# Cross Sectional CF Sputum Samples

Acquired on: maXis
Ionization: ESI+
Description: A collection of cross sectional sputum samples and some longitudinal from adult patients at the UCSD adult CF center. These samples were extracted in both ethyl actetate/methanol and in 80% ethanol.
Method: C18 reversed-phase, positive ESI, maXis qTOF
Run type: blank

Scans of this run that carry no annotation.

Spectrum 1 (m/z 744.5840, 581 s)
49.9785:10 85.0825:11 145.0874:9 183.0673:10 184.0622:100
185.0659:13 216.9145:9 270.0292:9 291.9355:9 339.2946:10
363.1122:9 383.2917:9 575.4467:8 744.5857:23

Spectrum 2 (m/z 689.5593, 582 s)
98.0502:13 134.9841:14 147.0432:12 164.9159:13 183.9182:12
184.0609:100 211.0351:12 242.8416:12 250.8658:13 309.2733:22
337.0966:13 410.2581:12 558.4023:14 686.4565:12

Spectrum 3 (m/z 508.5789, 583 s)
134.9908:10 183.0374:13 216.9072:10 217.1842:10 218.9074:12
244.9372:12 323.1516:10 334.1541:10 342.7669:12 355.0913:10
385.3526:10 478.6715:11 505.5073:10 508.5802:100

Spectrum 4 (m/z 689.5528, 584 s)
87.0802:19 97.0838:13 115.0653:14 117.0810:13 133.0735:13
184.0619:100 216.9118:30 246.2083:13 269.2289:13 309.2807:14
405.0197:14 407.2191:15 439.8942:20 649.8727:14

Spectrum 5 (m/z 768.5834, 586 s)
85.0803:8 134.9836:14 184.0614:100 208.9027:10 248.9166:7
256.9534:12 381.1799:9 480.3248:9 576.4988:8 605.5369:8
643.5322:8 765.4766:12 766.5298:8 768.5787:10

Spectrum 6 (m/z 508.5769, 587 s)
90.9557:10 137.1127:11 140.0616:11 162.9835:12 176.0529:11
184.8746:17 205.0504:11 243.9270:11 246.9293:11 270.3018:11
310.2043:11 492.5447:16 506.3316:17 508.5760:100

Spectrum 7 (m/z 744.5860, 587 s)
101.0415:8 124.9827:11 166.0435:9 184.0610:100 185.0648:15
283.0899:9 291.1066:8 337.8600:8 339.1767:8 343.0134:7
344.7682:8 449.2579:8 681.4741:7 741.5396:11

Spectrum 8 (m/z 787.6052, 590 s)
86.0793:8 135.1064:4 166.8413:5 177.0965:4 184.0613:100
185.0659:12 265.2426:5 339.2871:12 603.5341:4 605.5499:23
606.5555:6 731.5700:5 733.5177:6 770.5965:5

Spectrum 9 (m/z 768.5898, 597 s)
86.0756:9 104.0881:8 118.0684:10 124.0709:7 142.9209:9
184.0618:100 237.1534:8 355.2975:7 380.4243:7 384.3388:8
415.2658:8 416.1292:9 569.8989:8 766.5723:8

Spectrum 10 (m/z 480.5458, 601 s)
86.0627:6 107.9468:6 155.1236:5 157.0153:6 158.9478:5
242.2746:6 256.2912:5 257.2472:5 257.3077:5 305.2037:5
310.2989:5 433.7533:6 452.9143:4 480.5443:100

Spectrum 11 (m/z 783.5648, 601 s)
124.9871:11 146.9666:21 170.0225:12 175.1203:10 184.0603:100
234.0864:10 337.9185:10 342.7705:13 403.0098:10 412.8749:10
577.4965:10 599.5037:14 780.5370:10 781.9780:12

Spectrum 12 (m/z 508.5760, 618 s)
85.0786:13 184.8761:21 216.9382:15 237.9161:14 254.2808:17
254.8073:14 256.2596:15 258.2748:14 317.2146:15 371.1599:14
381.2193:14 383.3026:15 506.5234:15 508.5732:100
